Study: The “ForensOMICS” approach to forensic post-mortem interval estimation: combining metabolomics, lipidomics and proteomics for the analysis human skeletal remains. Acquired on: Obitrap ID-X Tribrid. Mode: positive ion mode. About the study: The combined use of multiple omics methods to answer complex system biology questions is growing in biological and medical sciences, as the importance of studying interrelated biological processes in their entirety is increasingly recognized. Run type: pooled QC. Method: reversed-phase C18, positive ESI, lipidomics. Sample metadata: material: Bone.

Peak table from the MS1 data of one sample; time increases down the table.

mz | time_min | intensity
846.6485 | 2.37 | 5.1e5
663.4638 | 2.37 | 4.7e5
909.6217 | 2.37 | 4.7e5
707.4915 | 2.37 | 4.5e5
666.4324 | 2.37 | 4.5e5
384.3262 | 2.37 | 4.3e5
670.5241 | 2.37 | 4.1e5
821.5686 | 2.38 | 1.7e6
904.6909 | 2.38 | 6.3e5
800.0574 | 2.39 | 1.7e6
553.7240 | 2.39 | 1.1e6
654.5289 | 2.40 | 6.3e5
539.0489 | 2.41 | 7.3e5
799.5559 | 2.42 | 2.0e6
496.3830 | 2.42 | 5.9e5
399.3580 | 2.42 | 4.1e5
426.3577 | 2.43 | 1.4e6
524.7079 | 2.43 | 9.5e5
576.3404 | 2.43 | 8.3e5
674.4614 | 2.43 | 7.8e5
573.4504 | 2.43 | 7.4e5
517.3704 | 2.43 | 5.7e5
555.4395 | 2.43 | 4.1e5
641.4717 | 2.43 | 3.7e5
818.5852 | 2.44 | 8.3e5
816.5701 | 2.44 | 4.7e5
639.4867 | 2.45 | 1.4e6
939.7508 | 2.45 | 1.4e6
575.4659 | 2.45 | 1.0e6
800.5590 | 2.45 | 9.2e5
589.4454 | 2.45 | 4.5e5
937.7352 | 2.45 | 4.3e5
649.4635 | 2.45 | 4.0e5
737.4587 | 2.45 | 3.9e5
645.5023 | 2.46 | 2.0e6
468.3891 | 2.46 | 1.9e6
631.4531 | 2.46 | 1.7e6
402.3579 | 2.46 | 1.6e6
633.4686 | 2.46 | 1.5e6
643.4880 | 2.46 | 1.3e6
629.4378 | 2.46 | 9.3e5
473.3445 | 2.46 | 8.6e5
487.3603 | 2.46 | 7.4e5
623.5087 | 2.46 | 6.8e5
619.4895 | 2.46 | 6.0e5
443.3348 | 2.46 | 5.7e5
374.3032 | 2.46 | 5.4e5
390.3348 | 2.46 | 5.3e5
626.4980 | 2.46 | 4.8e5
962.7332 | 2.46 | 4.6e5
376.3190 | 2.46 | 4.2e5
372.3475 | 2.46 | 4.1e5
534.2947 | 2.46 | 3.7e5
366.3369 | 2.47 | 5.2e5
385.2264 | 2.47 | 4.4e5
454.2929 | 2.48 | 4.7e5
961.7307 | 2.49 | 5.9e5
380.2474 | 2.49 | 4.1e5
531.3861 | 2.50 | 7.2e5
352.3209 | 2.50 | 6.5e5
634.4724 | 2.50 | 5.9e5
768.4881 | 2.50 | 4.8e5
509.6983 | 2.50 | 4.8e5
356.3523 | 2.50 | 4.7e5
354.3002 | 2.50 | 3.8e5
424.3633 | 2.51 | 1.5e6
532.3145 | 2.51 | 1.0e6
650.4383 | 2.51 | 8.8e5
808.5678 | 2.51 | 7.5e5
524.3754 | 2.51 | 5.6e5
360.3625 | 2.51 | 5.3e5
548.3699 | 2.51 | 5.1e5
661.4684 | 2.51 | 4.7e5
429.3186 | 2.51 | 4.1e5
424.3787 | 2.51 | 4.0e5
682.9978 | 2.51 | 4.0e5
398.3629 | 2.51 | 8.2e5
481.3480 | 2.51 | 7.7e5
657.5482 | 2.51 | 4.7e5
480.3083 | 2.55 | 4.5e5
380.3161 | 2.55 | 3.9e5
836.5867 | 2.56 | 4.1e5
510.3549 | 2.57 | 1.4e6
506.3598 | 2.57 | 5.4e5
760.5769 | 2.57 | 4.4e5
535.9011 | 2.57 | 4.4e5
724.8308 | 2.57 | 3.6e5
367.3685 | 2.58 | 1.4e6
480.3679 | 2.58 | 1.3e6
420.3320 | 2.58 | 1.2e6
488.2887 | 2.58 | 1.2e6
527.4341 | 2.58 | 1.1e6
383.3423 | 2.58 | 1.1e6
363.3103 | 2.58 | 1.1e6
448.3631 | 2.58 | 1.0e6
408.3684 | 2.58 | 9.4e5
380.3373 | 2.58 | 9.1e5
370.3682 | 2.58 | 8.8e5
584.4725 | 2.58 | 5.6e5
680.4726 | 2.58 | 5.5e5
534.0517 | 2.58 | 5.3e5
902.1262 | 2.58 | 4.4e5
695.1460 | 2.58 | 4.2e5
478.3524 | 2.58 | 4.1e5
788.5352 | 2.58 | 3.9e5
352.3573 | 2.58 | 3.8e5
1012.1914 | 2.58 | 3.7e5
710.1568 | 2.58 | 3.6e5
519.1381 | 2.62 | 5.6e5
782.5037 | 2.63 | 1.5e6
537.1488 | 2.63 | 8.7e5
1184.8427 | 2.66 | 2.1e6
945.6498 | 2.66 | 1.5e6
438.2978 | 2.66 | 1.5e6
651.1204 | 2.66 | 1.1e6
967.6628 | 2.66 | 9.7e5
666.4934 | 2.66 | 9.4e5
672.5252 | 2.66 | 8.2e5
665.7959 | 2.66 | 7.8e5
656.5444 | 2.66 | 7.8e5
792.5618 | 2.66 | 7.5e5
989.6764 | 2.66 | 5.9e5
716.5508 | 2.66 | 5.9e5
523.3239 | 2.66 | 5.8e5
1124.8215 | 2.66 | 5.7e5
964.7116 | 2.66 | 5.1e5
800.5587 | 2.66 | 4.8e5
860.6643 | 2.66 | 4.6e5
923.6368 | 2.67 | 1.6e6
527.4018 | 2.67 | 1.0e6
710.5553 | 2.67 | 5.6e5
496.3631 | 2.67 | 5.1e5
438.3940 | 2.67 | 4.0e5
791.5914 | 2.67 | 3.8e5
570.4194 | 2.67 | 3.7e5
602.9433 | 2.68 | 7.3e5
519.0418 | 2.68 | 6.7e5
444.2626 | 2.68 | 5.6e5
464.3132 | 2.68 | 5.5e5
744.5096 | 2.68 | 4.2e5
484.3568 | 2.68 | 4.2e5
901.6237 | 2.69 | 2.0e6
607.0942 | 2.69 | 1.8e6
1096.7907 | 2.69 | 1.8e6
621.7695 | 2.69 | 1.7e6
636.4452 | 2.69 | 1.6e6
924.1385 | 2.69 | 1.5e6
394.3528 | 2.69 | 1.4e6
377.3263 | 2.69 | 1.3e6
496.4208 | 2.69 | 1.2e6
628.4993 | 2.69 | 1.1e6
422.3842 | 2.69 | 1.1e6
378.3582 | 2.69 | 9.7e5
527.9038 | 2.69 | 7.7e5
364.3421 | 2.69 | 7.3e5
594.4446 | 2.69 | 6.6e5
388.2544 | 2.69 | 5.9e5
501.4202 | 2.69 | 5.4e5
496.4002 | 2.69 | 5.0e5
550.4185 | 2.69 | 4.9e5
572.4317 | 2.69 | 4.9e5
432.2801 | 2.69 | 4.5e5
425.3671 | 2.69 | 4.2e5
487.3604 | 2.69 | 4.2e5
438.3425 | 2.69 | 4.2e5
421.3522 | 2.69 | 4.1e5
505.8910 | 2.69 | 4.1e5
510.3998 | 2.69 | 3.5e5
428.3734 | 2.72 | 5.0e5
483.3763 | 2.73 | 4.2e5
558.9171 | 2.73 | 4.1e5
592.7530 | 2.74 | 1.7e6
536.4026 | 2.75 | 9.1e5
454.3889 | 2.77 | 5.2e5
362.3052 | 2.77 | 4.7e5
689.5227 | 2.77 | 3.7e5
879.6100 | 2.78 | 1.9e6
796.5191 | 2.78 | 1.9e6
592.4187 | 2.78 | 1.8e6
651.5016 | 2.78 | 1.0e6
452.3945 | 2.78 | 9.5e5
540.4463 | 2.78 | 9.3e5
584.4723 | 2.78 | 8.1e5
1080.7951 | 2.78 | 5.2e5
904.6909 | 2.78 | 4.6e5
1168.8467 | 2.78 | 4.3e5
546.3522 | 2.79 | 1.4e6
680.5084 | 2.79 | 8.1e5
354.3365 | 2.79 | 7.7e5
467.4355 | 2.79 | 5.6e5
572.4645 | 2.79 | 4.0e5
578.7461 | 2.81 | 4.8e5
836.5869 | 2.82 | 2.0e6
550.3858 | 2.82 | 1.0e6
837.0885 | 2.82 | 8.7e5
358.3678 | 2.82 | 6.9e5
535.4211 | 2.82 | 5.8e5
399.3946 | 2.82 | 5.3e5
427.3893 | 2.82 | 4.9e5
747.5656 | 2.82 | 4.5e5
541.4502 | 2.82 | 4.3e5
533.7174 | 2.86 | 1.8e6
534.3862 | 2.86 | 1.1e6
519.0422 | 2.88 | 1.4e6
534.0517 | 2.89 | 1.5e6
469.3606 | 2.89 | 1.5e6
678.5296 | 2.89 | 1.4e6
430.3888 | 2.89 | 1.2e6
382.3318 | 2.89 | 1.0e6
496.4206 | 2.89 | 8.3e5
400.3785 | 2.89 | 7.8e5
703.5384 | 2.89 | 6.5e5
369.3842 | 2.89 | 6.3e5
510.4359 | 2.89 | 5.7e5
528.4257 | 2.90 | 5.2e5
811.5378 | 2.90 | 4.8e5
783.5612 | 2.90 | 4.6e5
712.5709 | 2.90 | 4.5e5
636.5186 | 2.90 | 4.3e5
761.5473 | 2.90 | 4.1e5
423.3582 | 2.90 | 3.6e5
519.3765 | 2.91 | 1.3e6
519.7110 | 2.91 | 6.1e5
504.3673 | 2.91 | 6.0e5
447.3472 | 2.91 | 3.6e5
749.5388 | 2.93 | 5.5e5
810.5350 | 2.94 | 9.6e5
948.7170 | 2.95 | 5.5e5
568.4779 | 2.95 | 4.5e5
508.3758 | 2.97 | 5.3e5
408.3087 | 2.97 | 3.8e5
408.3685 | 2.98 | 9.4e5
385.3793 | 2.98 | 8.7e5
717.5215 | 2.98 | 5.6e5
498.4154 | 2.98 | 5.2e5
739.5355 | 2.98 | 4.2e5
519.4879 | 2.98 | 3.7e5
371.1015 | 2.99 | 1.8e6
611.1671 | 3.02 | 5.0e5
816.6387 | 3.02 | 5.0e5
590.4768 | 3.02 | 4.4e5
905.6936 | 3.02 | 3.7e5
688.5196 | 3.03 | 9.2e5
728.4938 | 3.03 | 6.7e5
1128.6621 | 3.03 | 5.6e5
695.5092 | 3.03 | 5.5e5
393.2074 | 3.03 | 4.2e5
554.4623 | 3.03 | 3.6e5
367.3322 | 3.06 | 1.3e6
466.4100 | 3.06 | 1.0e6
673.4961 | 3.06 | 9.6e5
572.4657 | 3.06 | 7.8e5
411.3734 | 3.06 | 7.3e5
388.2544 | 3.06 | 6.8e5
696.0110 | 3.06 | 5.6e5
568.3998 | 3.06 | 4.6e5
702.5001 | 3.06 | 4.5e5
694.5594 | 3.06 | 3.7e5
365.3167 | 3.06 | 3.6e5
749.5381 | 3.07 | 5.3e5
790.5542 | 3.07 | 4.4e5
619.4384 | 3.07 | 4.4e5
656.5449 | 3.07 | 4.2e5
698.5186 | 3.07 | 3.7e5
640.5495 | 3.08 | 6.0e5
415.2367 | 3.08 | 4.3e5
408.3084 | 3.10 | 1.1e6
714.5137 | 3.10 | 3.9e5
358.3102 | 3.11 | 7.1e5
462.3940 | 3.11 | 5.5e5
466.3289 | 3.14 | 1.7e6
393.3477 | 3.14 | 5.5e5
639.9451 | 3.14 | 5.2e5
517.3704 | 3.14 | 4.7e5
441.2521 | 3.14 | 4.4e5
535.3597 | 3.15 | 4.4e5
629.4679 | 3.15 | 3.9e5
399.3080 | 3.16 | 1.7e6
443.3344 | 3.16 | 1.6e6
700.5560 | 3.16 | 1.4e6
518.4045 | 3.16 | 1.4e6
379.2821 | 3.16 | 1.2e6
545.5032 | 3.16 | 1.2e6
617.4731 | 3.16 | 1.2e6
521.3806 | 3.16 | 1.1e6
495.3655 | 3.16 | 1.1e6
429.3184 | 3.16 | 9.5e5
355.2819 | 3.16 | 8.1e5
613.4423 | 3.16 | 7.3e5
532.3731 | 3.16 | 7.3e5
415.3295 | 3.16 | 7.0e5
633.4689 | 3.16 | 6.9e5
483.3686 | 3.16 | 6.9e5
385.2926 | 3.16 | 6.4e5
854.6324 | 3.16 | 6.2e5
489.3122 | 3.16 | 6.0e5
364.3421 | 3.16 | 5.8e5
457.3500 | 3.16 | 5.6e5
447.3080 | 3.16 | 5.4e5
624.4501 | 3.16 | 5.2e5
559.4713 | 3.16 | 5.1e5
546.4349 | 3.16 | 5.0e5
459.3449 | 3.16 | 5.0e5
733.4835 | 3.16 | 4.9e5
859.5880 | 3.16 | 4.9e5
369.2977 | 3.16 | 4.8e5
950.6321 | 3.16 | 4.7e5
479.3338 | 3.16 | 4.5e5
630.4693 | 3.16 | 4.3e5
617.9318 | 3.16 | 4.1e5
731.4687 | 3.16 | 4.0e5
545.3417 | 3.16 | 3.9e5
728.5293 | 3.16 | 3.8e5
521.4189 | 3.16 | 3.7e5
505.3496 | 3.16 | 3.7e5
441.2976 | 3.16 | 3.5e5
544.4199 | 3.20 | 1.9e6
1173.8021 | 3.20 | 1.1e6
531.3862 | 3.20 | 7.0e5
509.3829 | 3.20 | 5.7e5
573.4522 | 3.20 | 3.9e5
674.4832 | 3.20 | 3.8e5
452.5188 | 3.21 | 1.6e6
656.5301 | 3.21 | 1.3e6
1129.7763 | 3.21 | 1.2e6
679.4383 | 3.21 | 8.0e5
516.4252 | 3.21 | 4.4e5
638.5340 | 3.21 | 3.9e5
529.4508 | 3.21 | 3.8e5
855.6356 | 3.21 | 3.6e5
751.5168 | 3.21 | 3.6e5
572.4523 | 3.23 | 5.6e5
1008.6499 | 3.23 | 3.8e5
384.3264 | 3.24 | 1.6e6
985.5749 | 3.24 | 1.2e6
473.3444 | 3.24 | 6.3e5
963.5930 | 3.25 | 1.3e6
1130.7799 | 3.25 | 7.0e5
1086.7542 | 3.25 | 4.0e5
550.9196 | 3.27 | 4.5e5
411.3259 | 3.27 | 4.2e5
391.3420 | 3.27 | 4.0e5
561.4118 | 3.29 | 1.3e6
533.5035 | 3.29 | 1.1e6
501.3549 | 3.29 | 8.9e5
635.4845 | 3.29 | 8.4e5
614.4464 | 3.29 | 7.6e5
612.5040 | 3.29 | 7.4e5
1085.7509 | 3.29 | 7.3e5
705.4539 | 3.29 | 5.9e5
677.4585 | 3.29 | 5.8e5
843.5878 | 3.29 | 5.8e5
605.4383 | 3.29 | 5.7e5
611.4254 | 3.29 | 4.9e5
859.5884 | 3.29 | 4.6e5
759.4993 | 3.29 | 4.6e5
817.5778 | 3.29 | 4.3e5
1015.7023 | 3.29 | 4.3e5
891.6145 | 3.29 | 4.2e5
1001.7232 | 3.29 | 3.8e5
1017.7182 | 3.29 | 3.7e5
449.1523 | 3.29 | 3.7e5
877.5985 | 3.29 | 3.6e5
665.4597 | 3.30 | 1.9e6
503.3706 | 3.30 | 1.6e6
563.4273 | 3.30 | 1.2e6
613.4427 | 3.30 | 1.2e6
519.3652 | 3.30 | 1.0e6
673.4905 | 3.30 | 9.9e5
707.5050 | 3.30 | 8.6e5
633.4677 | 3.30 | 7.8e5
663.4789 | 3.30 | 7.0e5
441.3338 | 3.30 | 5.7e5
649.4276 | 3.30 | 5.5e5
733.4836 | 3.30 | 5.4e5
493.3495 | 3.30 | 5.2e5
651.5047 | 3.30 | 4.7e5
629.4380 | 3.30 | 4.5e5
587.4268 | 3.30 | 4.5e5
1011.5917 | 3.30 | 4.4e5
406.3082 | 3.30 | 4.2e5
687.4794 | 3.30 | 4.2e5
917.6297 | 3.30 | 4.2e5
807.5570 | 3.30 | 4.1e5
441.2978 | 3.30 | 3.9e5
671.4860 | 3.30 | 3.9e5
612.4275 | 3.30 | 3.8e5
696.5631 | 3.30 | 3.6e5
660.5053 | 3.31 | 5.1e5
507.2977 | 3.31 | 4.1e5
688.4976 | 3.33 | 1.4e6
487.3313 | 3.33 | 4.4e5
485.3163 | 3.33 | 4.2e5
509.3158 | 3.34 | 6.8e5
626.4978 | 3.34 | 5.8e5
584.4874 | 3.35 | 1.1e6
691.4742 | 3.35 | 1.1e6
1041.7244 | 3.35 | 1.1e6
557.4435 | 3.35 | 8.3e5
572.4653 | 3.35 | 7.3e5
